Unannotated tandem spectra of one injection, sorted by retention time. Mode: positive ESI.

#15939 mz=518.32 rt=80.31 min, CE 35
<peakList>
<p mz="500.35" intensity="100"/>
<p mz="184.10" intensity="15"/>
<p mz="500.96" intensity="2"/>
</peakList>

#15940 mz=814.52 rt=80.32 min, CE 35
<peakList>
<p mz="795.66" intensity="100"/>
<p mz="467.48" intensity="92"/>
<p mz="410.14" intensity="42"/>
<p mz="449.39" intensity="36"/>
<p mz="712.28" intensity="28"/>
<p mz="527.84" intensity="22"/>
<p mz="796.94" intensity="22"/>
<p mz="617.33" intensity="10"/>
</peakList>

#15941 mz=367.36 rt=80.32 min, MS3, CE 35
<peakList>
<p mz="265.28" intensity="100"/>
<p mz="297.31" intensity="89"/>
<p mz="283.22" intensity="75"/>
<p mz="269.21" intensity="41"/>
<p mz="213.13" intensity="24"/>
<p mz="227.27" intensity="22"/>
<p mz="247.15" intensity="19"/>
<p mz="241.22" intensity="6"/>
<p mz="149.20" intensity="6"/>
<p mz="181.13" intensity="5"/>
<p mz="170.96" intensity="4"/>
<p mz="199.25" intensity="3"/>
</peakList>

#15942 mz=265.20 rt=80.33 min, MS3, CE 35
<peakList>
<p mz="247.28" intensity="100"/>
<p mz="163.26" intensity="10"/>
<p mz="167.13" intensity="10"/>
<p mz="120.85" intensity="9"/>
<p mz="95.10" intensity="9"/>
<p mz="177.08" intensity="6"/>
<p mz="93.10" intensity="5"/>
<p mz="149.11" intensity="5"/>
<p mz="170.32" intensity="3"/>
<p mz="195.02" intensity="3"/>
<p mz="109.17" intensity="3"/>
<p mz="96.74" intensity="2"/>
<p mz="150.84" intensity="2"/>
<p mz="80.87" intensity="2"/>
<p mz="141.16" intensity="1"/>
</peakList>

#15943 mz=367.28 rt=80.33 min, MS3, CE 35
<peakList>
<p mz="283.20" intensity="100"/>
<p mz="297.18" intensity="95"/>
<p mz="311.30" intensity="59"/>
<p mz="247.18" intensity="58"/>
<p mz="265.41" intensity="56"/>
<p mz="241.03" intensity="47"/>
<p mz="255.14" intensity="28"/>
<p mz="269.16" intensity="23"/>
<p mz="152.77" intensity="17"/>
<p mz="156.27" intensity="15"/>
<p mz="227.01" intensity="14"/>
<p mz="236.85" intensity="11"/>
<p mz="191.23" intensity="11"/>
<p mz="106.86" intensity="8"/>
<p mz="325.19" intensity="8"/>
<p mz="163.32" intensity="5"/>
<p mz="181.06" intensity="5"/>
<p mz="165.22" intensity="4"/>
</peakList>

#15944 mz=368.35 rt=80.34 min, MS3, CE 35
<peakList>
<p mz="266.12" intensity="100"/>
<p mz="284.30" intensity="90"/>
<p mz="185.95" intensity="35"/>
<p mz="247.29" intensity="34"/>
<p mz="298.19" intensity="23"/>
<p mz="283.24" intensity="21"/>
<p mz="312.53" intensity="16"/>
<p mz="255.31" intensity="16"/>
<p mz="227.23" intensity="15"/>
<p mz="167.26" intensity="12"/>
<p mz="265.07" intensity="11"/>
<p mz="256.22" intensity="10"/>
<p mz="199.06" intensity="6"/>
<p mz="297.15" intensity="6"/>
<p mz="138.22" intensity="5"/>
</peakList>

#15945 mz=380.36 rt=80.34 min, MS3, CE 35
<peakList>
<p mz="334.35" intensity="100"/>
<p mz="282.33" intensity="33"/>
<p mz="265.28" intensity="23"/>
<p mz="362.26" intensity="21"/>
<p mz="264.20" intensity="21"/>
<p mz="135.16" intensity="7"/>
<p mz="247.25" intensity="6"/>
<p mz="352.26" intensity="6"/>
<p mz="120.94" intensity="4"/>
<p mz="194.26" intensity="4"/>
<p mz="149.20" intensity="3"/>
<p mz="110.98" intensity="2"/>
<p mz="122.98" intensity="2"/>
<p mz="220.47" intensity="2"/>
<p mz="125.02" intensity="2"/>
<p mz="151.14" intensity="2"/>
<p mz="235.07" intensity="1"/>
<p mz="150.47" intensity="1"/>
</peakList>

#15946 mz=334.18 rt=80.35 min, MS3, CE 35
<peakList>
<p mz="265.10" intensity="100"/>
<p mz="192.98" intensity="28"/>
<p mz="149.19" intensity="26"/>
<p mz="125.11" intensity="18"/>
</peakList>

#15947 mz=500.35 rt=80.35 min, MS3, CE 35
<peakList>
<p mz="441.38" intensity="100"/>
<p mz="187.37" intensity="3"/>
<p mz="179.34" intensity="2"/>
<p mz="317.41" intensity="2"/>
<p mz="163.09" intensity="1"/>
</peakList>

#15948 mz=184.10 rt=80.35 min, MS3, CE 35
<peakList>
<p mz="86.06" intensity="100"/>
<p mz="124.93" intensity="63"/>
<p mz="165.82" intensity="14"/>
</peakList>

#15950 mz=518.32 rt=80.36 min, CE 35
<peakList>
<p mz="500.49" intensity="100"/>
<p mz="184.08" intensity="12"/>
</peakList>

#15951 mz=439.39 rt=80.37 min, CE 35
<peakList>
<p mz="380.40" intensity="100"/>
<p mz="334.13" intensity="4"/>
<p mz="265.20" intensity="3"/>
<p mz="352.23" intensity="1"/>
</peakList>

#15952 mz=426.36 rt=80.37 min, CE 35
<peakList>
<p mz="368.40" intensity="100"/>
<p mz="265.29" intensity="57"/>
<p mz="284.11" intensity="45"/>
<p mz="367.29" intensity="43"/>
<p mz="256.18" intensity="37"/>
<p mz="266.22" intensity="37"/>
<p mz="247.27" intensity="30"/>
<p mz="311.92" intensity="27"/>
<p mz="283.12" intensity="25"/>
<p mz="297.16" intensity="22"/>
<p mz="351.30" intensity="21"/>
<p mz="241.21" intensity="17"/>
<p mz="242.21" intensity="15"/>
<p mz="209.19" intensity="15"/>
<p mz="255.07" intensity="14"/>
<p mz="149.12" intensity="12"/>
<p mz="270.05" intensity="12"/>
<p mz="269.06" intensity="11"/>
</peakList>

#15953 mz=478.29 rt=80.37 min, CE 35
<peakList>
<p mz="460.22" intensity="100"/>
<p mz="337.30" intensity="59"/>
<p mz="417.14" intensity="5"/>
<p mz="263.31" intensity="3"/>
<p mz="343.45" intensity="2"/>
<p mz="245.17" intensity="2"/>
<p mz="435.16" intensity="2"/>
</peakList>

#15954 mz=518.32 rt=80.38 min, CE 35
<peakList>
<p mz="501.40" intensity="100"/>
<p mz="500.39" intensity="51"/>
<p mz="183.97" intensity="17"/>
<p mz="185.02" intensity="2"/>
<p mz="277.10" intensity="2"/>
</peakList>

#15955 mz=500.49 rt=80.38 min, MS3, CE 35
<peakList>
<p mz="441.38" intensity="100"/>
<p mz="305.29" intensity="3"/>
<p mz="261.31" intensity="2"/>
<p mz="175.04" intensity="2"/>
<p mz="317.91" intensity="1"/>
</peakList>

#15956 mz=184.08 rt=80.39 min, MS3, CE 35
<peakList>
<p mz="124.96" intensity="100"/>
<p mz="85.98" intensity="52"/>
</peakList>

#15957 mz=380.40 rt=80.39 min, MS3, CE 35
<peakList>
<p mz="334.24" intensity="100"/>
<p mz="265.24" intensity="37"/>
<p mz="282.21" intensity="34"/>
<p mz="264.17" intensity="24"/>
<p mz="362.36" intensity="21"/>
<p mz="352.07" intensity="12"/>
<p mz="247.33" intensity="10"/>
<p mz="116.02" intensity="7"/>
<p mz="178.07" intensity="7"/>
<p mz="194.08" intensity="5"/>
<p mz="170.09" intensity="5"/>
<p mz="164.98" intensity="4"/>
<p mz="120.94" intensity="4"/>
<p mz="134.98" intensity="4"/>
<p mz="207.99" intensity="3"/>
<p mz="220.19" intensity="3"/>
<p mz="123.06" intensity="3"/>
<p mz="266.17" intensity="3"/>
</peakList>

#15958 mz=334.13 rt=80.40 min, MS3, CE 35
<peakList>
<p mz="265.18" intensity="100"/>
</peakList>

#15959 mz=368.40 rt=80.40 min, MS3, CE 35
<peakList>
<p mz="248.17" intensity="100"/>
<p mz="298.10" intensity="43"/>
<p mz="284.06" intensity="32"/>
<p mz="266.17" intensity="31"/>
<p mz="149.78" intensity="28"/>
<p mz="256.11" intensity="19"/>
<p mz="283.11" intensity="17"/>
<p mz="297.22" intensity="17"/>
<p mz="270.39" intensity="16"/>
<p mz="213.30" intensity="16"/>
<p mz="149.02" intensity="13"/>
<p mz="163.13" intensity="11"/>
<p mz="311.23" intensity="11"/>
<p mz="242.25" intensity="8"/>
<p mz="354.41" intensity="8"/>
<p mz="265.27" intensity="7"/>
<p mz="227.16" intensity="7"/>
<p mz="195.20" intensity="4"/>
</peakList>

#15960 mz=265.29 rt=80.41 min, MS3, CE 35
<peakList>
<p mz="247.32" intensity="100"/>
<p mz="149.22" intensity="27"/>
<p mz="82.82" intensity="26"/>
<p mz="163.34" intensity="24"/>
<p mz="122.88" intensity="18"/>
<p mz="167.14" intensity="16"/>
<p mz="92.95" intensity="16"/>
<p mz="151.12" intensity="13"/>
<p mz="138.34" intensity="10"/>
<p mz="121.03" intensity="8"/>
<p mz="181.19" intensity="8"/>
<p mz="113.05" intensity="8"/>
<p mz="97.14" intensity="7"/>
<p mz="94.95" intensity="7"/>
<p mz="125.16" intensity="7"/>
<p mz="109.17" intensity="4"/>
<p mz="176.94" intensity="3"/>
</peakList>

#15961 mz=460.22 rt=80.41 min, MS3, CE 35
<peakList>
<p mz="417.08" intensity="100"/>
<p mz="263.21" intensity="80"/>
<p mz="306.36" intensity="41"/>
<p mz="245.13" intensity="30"/>
<p mz="316.24" intensity="15"/>
<p mz="155.05" intensity="13"/>
<p mz="442.46" intensity="12"/>
<p mz="198.86" intensity="7"/>
<p mz="362.88" intensity="5"/>
<p mz="289.50" intensity="3"/>
<p mz="443.23" intensity="3"/>
<p mz="292.83" intensity="3"/>
<p mz="399.75" intensity="3"/>
<p mz="214.99" intensity="3"/>
<p mz="231.41" intensity="2"/>
<p mz="361.07" intensity="2"/>
<p mz="277.21" intensity="1"/>
</peakList>

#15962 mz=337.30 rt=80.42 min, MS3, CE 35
<peakList>
<p mz="319.38" intensity="100"/>
<p mz="245.20" intensity="86"/>
<p mz="163.24" intensity="58"/>
<p mz="122.97" intensity="41"/>
<p mz="147.27" intensity="37"/>
<p mz="144.81" intensity="28"/>
<p mz="307.23" intensity="28"/>
<p mz="204.98" intensity="27"/>
<p mz="121.09" intensity="25"/>
<p mz="165.13" intensity="22"/>
<p mz="263.34" intensity="22"/>
<p mz="133.01" intensity="19"/>
<p mz="118.92" intensity="18"/>
<p mz="175.17" intensity="14"/>
<p mz="177.45" intensity="14"/>
<p mz="149.47" intensity="14"/>
<p mz="187.30" intensity="13"/>
<p mz="135.16" intensity="13"/>
</peakList>

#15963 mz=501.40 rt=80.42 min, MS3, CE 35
<peakList>
<p mz="442.16" intensity="100"/>
<p mz="347.33" intensity="3"/>
<p mz="163.08" intensity="3"/>
<p mz="241.17" intensity="2"/>
<p mz="161.15" intensity="2"/>
<p mz="163.99" intensity="2"/>
<p mz="364.43" intensity="2"/>
<p mz="243.02" intensity="2"/>
<p mz="181.14" intensity="2"/>
<p mz="200.43" intensity="1"/>
<p mz="322.42" intensity="1"/>
</peakList>

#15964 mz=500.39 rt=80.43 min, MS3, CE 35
<peakList>
<p mz="441.26" intensity="100"/>
<p mz="442.37" intensity="50"/>
<p mz="188.18" intensity="2"/>
<p mz="288.21" intensity="2"/>
<p mz="164.14" intensity="2"/>
<p mz="261.43" intensity="1"/>
<p mz="183.95" intensity="1"/>
<p mz="271.46" intensity="1"/>
</peakList>

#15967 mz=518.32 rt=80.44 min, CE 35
<peakList>
<p mz="500.44" intensity="100"/>
<p mz="184.09" intensity="16"/>
</peakList>

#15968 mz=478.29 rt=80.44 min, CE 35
<peakList>
<p mz="460.29" intensity="100"/>
<p mz="337.29" intensity="56"/>
<p mz="417.27" intensity="4"/>
<p mz="263.29" intensity="2"/>
<p mz="306.44" intensity="2"/>
<p mz="245.21" intensity="1"/>
</peakList>

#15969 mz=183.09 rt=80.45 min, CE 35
<peakList>
<p mz="164.95" intensity="100"/>
<p mz="146.86" intensity="46"/>
<p mz="128.91" intensity="9"/>
</peakList>

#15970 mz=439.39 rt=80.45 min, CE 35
<peakList>
<p mz="380.37" intensity="100"/>
<p mz="334.30" intensity="4"/>
<p mz="265.11" intensity="2"/>
<p mz="336.41" intensity="2"/>
<p mz="381.33" intensity="2"/>
<p mz="362.24" intensity="1"/>
<p mz="282.35" intensity="1"/>
</peakList>

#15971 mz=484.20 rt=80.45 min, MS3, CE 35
<peakList>
<p mz="441.25" intensity="100"/>
<p mz="269.35" intensity="34"/>
<p mz="287.26" intensity="33"/>
<p mz="330.41" intensity="17"/>
<p mz="155.03" intensity="5"/>
<p mz="259.29" intensity="5"/>
<p mz="423.37" intensity="5"/>
<p mz="361.69" intensity="4"/>
<p mz="372.32" intensity="4"/>
<p mz="295.43" intensity="3"/>
<p mz="189.34" intensity="2"/>
<p mz="185.30" intensity="2"/>
<p mz="245.43" intensity="2"/>
<p mz="199.31" intensity="2"/>
<p mz="371.22" intensity="2"/>
<p mz="213.26" intensity="2"/>
<p mz="175.18" intensity="2"/>
<p mz="332.12" intensity="2"/>
</peakList>

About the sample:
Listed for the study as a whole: food metagenome, blank sample
Acquired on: LTQ-FT (Thermo Fisher Scientific)
Run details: organism: food metagenome; food: Pork hum
Project: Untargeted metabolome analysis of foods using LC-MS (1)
